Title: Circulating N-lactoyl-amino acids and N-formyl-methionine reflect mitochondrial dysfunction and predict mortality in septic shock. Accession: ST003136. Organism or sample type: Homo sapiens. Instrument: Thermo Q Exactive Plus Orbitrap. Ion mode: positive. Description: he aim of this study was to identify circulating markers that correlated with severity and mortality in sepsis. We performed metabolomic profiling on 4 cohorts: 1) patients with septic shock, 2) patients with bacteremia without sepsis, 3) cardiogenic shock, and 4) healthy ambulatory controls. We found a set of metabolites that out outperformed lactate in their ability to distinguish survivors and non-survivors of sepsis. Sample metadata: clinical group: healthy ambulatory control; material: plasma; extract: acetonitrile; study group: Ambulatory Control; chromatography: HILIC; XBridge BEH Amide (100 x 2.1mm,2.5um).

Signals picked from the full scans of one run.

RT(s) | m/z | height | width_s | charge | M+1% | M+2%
332 | 270.950 | 1.6e5 | 5 | - | - | -
332 | 952.792 | 1.5e5 | 5 | - | - | -
332 | 635.786 | 1.5e5 | 6 | - | - | -
332 | 121.916 | 9.9e4 | 10 | - | - | -
332 | 79.925 | 9.8e4 | 12 | - | - | -
333 | 136.930 | 3.7e5 | 12 | - | - | -
333 | 136.952 | 2.8e5 | 10 | - | - | -
333 | 245.944 | 2.5e5 | 5 | - | - | -
333 | 109.917 | 2.2e5 | 16 | - | - | -
333 | 441.958 | 1.9e5 | 5 | - | - | -
333 | 564.861 | 1.8e5 | 6 | - | - | -
333 | 683.774 | 1.6e5 | 5 | - | - | -
333 | 180.878 | 1.3e5 | 17 | - | - | -
333 | 338.888 | 1.1e5 | 15 | - | - | -
333 | 136.833 | 1.0e5 | 12 | - | - | -
334 | 246.004 | 9.4e5 | 6 | - | - | -
334 | 308.984 | 8.3e5 | 5 | - | - | -
334 | 152.022 | 8.1e5 | 5 | - | - | -
334 | 403.943 | 7.6e5 | 5 | - | - | -
334 | 213.006 | 5.2e5 | 5 | - | - | -
334 | 343.981 | 5.1e5 | 5 | - | - | -
334 | 175.050 | 4.5e5 | 5 | - | - | -
334 | 307.964 | 4.4e5 | 5 | - | - | -
334 | 501.920 | 3.8e5 | 5 | - | - | -
334 | 599.896 | 3.4e5 | 5 | - | - | -
334 | 406.961 | 2.6e5 | 5 | - | - | -
334 | 768.715 | 2.0e5 | 13 | - | - | -
334 | 234.937 | 1.6e5 | 10 | - | - | -
336 | 136.994 | 4.5e5 | 10 | - | - | -
336 | 434.848 | 1.4e5 | 16 | - | - | -
336 | 189.994 | 1.1e5 | 5 | - | - | -
336 | 528.771 | 1.1e5 | 14 | - | - | -
337 | 493.999 | 7.8e5 | 5 | - | - | -
337 | 472.785 | 7.8e5 | 16 | - | - | -
337 | 276.850 | 6.8e5 | 17 | - | - | -
337 | 630.781 | 6.6e5 | 16 | - | - | -
337 | 339.138 | 6.4e5 | 3 | - | - | -
337 | 570.762 | 4.4e5 | 9 | - | - | -
337 | 376.806 | 4.0e5 | 17 | - | - | -
337 | 208.048 | 3.9e5 | 12 | - | - | -
337 | 766.712 | 3.7e5 | 15 | - | - | -
337 | 227.949 | 3.6e5 | 5 | - | - | -
337 | 474.784 | 3.6e5 | 16 | - | - | -
337 | 608.718 | 3.4e5 | 7 | - | - | -
337 | 632.760 | 3.0e5 | 8 | - | - | -
337 | 116.030 | 2.9e5 | 5 | - | - | -
337 | 526.772 | 2.6e5 | 15 | - | - | -
337 | 572.760 | 2.3e5 | 6 | - | - | -
337 | 534.805 | 2.2e5 | 7 | - | - | -
337 | 430.794 | 2.0e5 | 16 | - | - | -
337 | 375.831 | 1.8e5 | 16 | - | - | -
337 | 476.763 | 1.8e5 | 16 | - | - | -
337 | 140.918 | 1.7e5 | 20 | - | - | -
337 | 275.856 | 1.4e5 | 13 | - | - | -
337 | 334.815 | 7.7e4 | 8 | - | - | -
337 | 91.054 | 7.1e4 | 7 | - | - | -
338 | 138.920 | 1.1e6 | 20 | - | - | -
338 | 374.809 | 1.1e6 | 17 | - | - | -
338 | 232.842 | 8.8e5 | 8 | - | - | -
338 | 118.061 | 8.0e5 | 5 | - | - | -
338 | 407.076 | 5.7e5 | 5 | - | - | -
338 | 332.817 | 5.1e5 | 17 | - | - | -
338 | 210.122 | 5.0e5 | 5 | - | - | -
338 | 412.764 | 4.3e5 | 7 | - | - | -
338 | 474.765 | 3.5e5 | 7 | - | - | -
338 | 234.840 | 2.8e5 | 8 | - | - | -
338 | 670.715 | 2.6e5 | 7 | - | - | -
338 | 336.853 | 2.6e5 | 19 | - | - | -
338 | 251.019 | 2.4e5 | 6 | - | - | -
338 | 193.973 | 2.2e5 | 5 | - | - | -
338 | 572.741 | 2.2e5 | 6 | - | - | -
338 | 338.832 | 2.2e5 | 7 | - | - | -
338 | 534.786 | 2.0e5 | 6 | - | - | -
338 | 414.762 | 1.8e5 | 7 | - | - | -
338 | 672.717 | 1.6e5 | 5 | - | - | -
338 | 126.091 | 6.6e4 | 8 | - | - | -
339 | 314.787 | 1.1e6 | 7 | - | - | -
339 | 293.954 | 9.7e5 | 6 | - | - | -
339 | 178.951 | 9.5e5 | 6 | - | - | -
339 | 276.832 | 8.0e5 | 8 | - | - | -
339 | 171.160 | 7.3e5 | 5 | - | - | -
339 | 175.108 | 6.5e5 | 5 | - | - | -
339 | 372.227 | 6.0e5 | 5 | - | - | -
339 | 391.931 | 4.8e5 | 5 | - | - | -
339 | 201.066 | 3.7e5 | 5 | - | - | -
339 | 213.063 | 3.6e5 | 6 | - | - | -
339 | 278.830 | 2.3e5 | 9 | - | - | -
339 | 288.075 | 2.0e5 | 5 | - | - | -
339 | 136.964 | 1.8e5 | 17 | - | - | -
339 | 84.044 | 1.5e5 | 7 | - | - | -
339 | 136.022 | 1.2e5 | 9 | - | - | -
339 | 162.076 | 1.2e5 | 12 | - | - | -
339 | 180.949 | 9.6e4 | 5 | - | - | -
339 | 338.851 | 9.2e4 | 7 | - | - | -
339 | 351.099 | 7.6e4 | 6 | - | - | -
340 | 74.060 | 1.1e6 | 6 | - | - | -
340 | 233.933 | 8.8e5 | 5 | - | - | -
340 | 376.788 | 6.7e5 | 7 | - | - | -
340 | 316.785 | 3.2e5 | 7 | - | - | -
340 | 414.744 | 2.9e5 | 6 | - | - | -
340 | 476.744 | 2.3e5 | 6 | - | - | -
340 | 333.889 | 2.2e5 | 5 | - | - | -
340 | 378.786 | 1.8e5 | 8 | - | - | -
340 | 149.024 | 1.5e5 | 9 | - | - | -
340 | 176.796 | 7.5e4 | 5 | - | - | -
341 | 355.012 | 7.8e5 | 6 | - | - | -
341 | 163.110 | 6.6e5 | 4 | - | - | -
341 | 170.093 | 5.7e5 | 13 | - | - | -
341 | 102.091 | 4.1e5 | 13 | - | - | -
343 | 318.918 | 6.0e5 | 4 | - | - | -
343 | 188.176 | 4.4e5 | 5 | - | - | -
343 | 83.060 | 4.4e5 | 4 | - | - | -
344 | 122.964 | 1.1e6 | 5 | - | - | -
344 | 282.071 | 8.8e5 | 5 | - | - | -
344 | 76.039 | 6.9e5 | 7 | - | - | -
344 | 98.058 | 4.1e5 | 7 | - | - | -
344 | 339.038 | 3.4e5 | 5 | - | - | -
345 | 391.980 | 1.1e6 | 5 | - | - | -
345 | 301.990 | 1.0e6 | 5 | - | - | -
345 | 299.983 | 1.0e6 | 5 | - | - | -
345 | 78.046 | 1.0e6 | 6 | - | - | -
345 | 135.977 | 8.8e5 | 5 | - | - | -
345 | 718.948 | 8.6e5 | 8 | - | - | -
345 | 257.144 | 8.6e5 | 3 | - | - | -
345 | 328.035 | 7.9e5 | 6 | - | - | -
345 | 882.954 | 5.8e5 | 8 | - | - | -
345 | 125.021 | 5.6e5 | 7 | - | - | -
345 | 410.039 | 4.6e5 | 6 | - | - | -
345 | 357.157 | 2.8e5 | 9 | - | - | -
346 | 389.973 | 1.1e6 | 5 | - | - | -
346 | 710.961 | 9.6e5 | 8 | - | - | -
346 | 471.976 | 9.1e5 | 5 | - | - | -
346 | 553.980 | 8.9e5 | 5 | - | - | -
346 | 628.958 | 8.9e5 | 9 | - | - | -
346 | 555.986 | 8.7e5 | 5 | - | - | -
346 | 104.956 | 8.5e5 | 21 | - | - | -
346 | 800.951 | 8.3e5 | 7 | - | - | -
346 | 637.989 | 8.0e5 | 5 | - | - | -
346 | 635.983 | 7.9e5 | 5 | - | - | -
346 | 104.987 | 7.0e5 | 5 | - | - | -
346 | 778.033 | 6.9e5 | 3 | - | - | -
346 | 473.983 | 6.9e5 | 5 | - | - | -
346 | 128.950 | 6.4e5 | 8 | - | - | -
346 | 858.993 | 6.2e5 | 8 | - | - | -
346 | 298.025 | 6.2e5 | 6 | - | - | -
346 | 547.477 | 5.7e5 | 5 | - | - | -
346 | 505.955 | 4.6e5 | 10 | - | - | -
346 | 534.493 | 4.3e5 | 7 | - | - | -
346 | 780.983 | 4.1e5 | 6 | - | - | -
346 | 681.941 | 3.9e5 | 10 | - | - | -
346 | 186.908 | 3.9e5 | 20 | - | - | -
346 | 640.939 | 3.3e5 | 20 | - | - | -
346 | 599.938 | 3.1e5 | 6 | - | - | -
346 | 105.042 | 2.9e5 | 33 | - | - | -
346 | 535.477 | 2.9e5 | 6 | - | - | -
346 | 824.912 | 2.9e5 | 6 | - | - | -
346 | 745.623 | 2.8e5 | 32 | - | - | -
346 | 187.012 | 2.8e5 | 13 | - | - | -
347 | 534.975 | 1.1e6 | 8 | - | - | -
347 | 616.978 | 9.9e5 | 6 | - | - | -
347 | 75.444 | 9.4e5 | 5 | - | - | -
347 | 336.986 | 8.9e5 | 18 | - | - | -
347 | 776.990 | 8.8e5 | 8 | - | - | -
347 | 90.977 | 7.3e5 | 33 | - | - | -
347 | 669.960 | 7.0e5 | 10 | - | - | -
347 | 698.981 | 6.7e5 | 7 | - | - | -
347 | 576.499 | 6.3e5 | 5 | - | - | -
347 | 84.555 | 6.0e5 | 8 | - | - | -
347 | 535.497 | 5.6e5 | 6 | - | - | -
347 | 722.942 | 5.4e5 | 10 | - | - | -
347 | 896.503 | 4.7e5 | 13 | - | - | -
347 | 186.982 | 4.0e5 | 20 | - | - | -
347 | 104.977 | 4.0e5 | 14 | - | - | -
347 | 492.042 | 3.3e5 | 8 | - | - | -
347 | 430.104 | 2.7e5 | 9 | - | - | -
347 | 169.980 | 2.0e5 | 6 | - | - | -
348 | 720.016 | 9.9e5 | 13 | 2 | 58 | -
348 | 802.020 | 9.9e5 | 9 | 2 | 59 | -
348 | 587.958 | 9.4e5 | 9 | - | - | -
348 | 228.022 | 8.9e5 | 33 | - | - | -
348 | 855.502 | 5.9e5 | 10 | - | - | -
348 | 792.964 | 5.8e5 | 8 | - | - | -
348 | 739.982 | 5.5e5 | 8 | - | - | -
348 | 814.500 | 5.3e5 | 10 | 2 | 63 | -
348 | 908.484 | 5.3e5 | 18 | - | - | -
348 | 78.106 | 4.7e5 | 8 | - | - | -
348 | 582.995 | 4.6e5 | 17 | - | - | -
348 | 874.969 | 4.1e5 | 6 | - | - | -
348 | 949.484 | 4.0e5 | 5 | - | - | -
348 | 964.957 | 3.8e5 | 11 | - | - | -
348 | 87.218 | 3.3e5 | 18 | - | - | -
348 | 843.520 | 2.5e5 | 14 | - | - | -
348 | 598.991 | 2.3e5 | 30 | - | - | -
349 | 732.497 | 1.1e6 | 10 | - | - | -
349 | 691.496 | 1.0e6 | 11 | 2 | 54 | -
349 | 919.963 | 8.8e5 | 9 | 2 | 58 | -
349 | 773.500 | 8.0e5 | 10 | 2 | 52 | -
349 | 937.003 | 7.3e5 | 8 | - | - | -
349 | 500.992 | 7.3e5 | 10 | - | - | -
349 | 826.482 | 7.0e5 | 11 | - | - | -
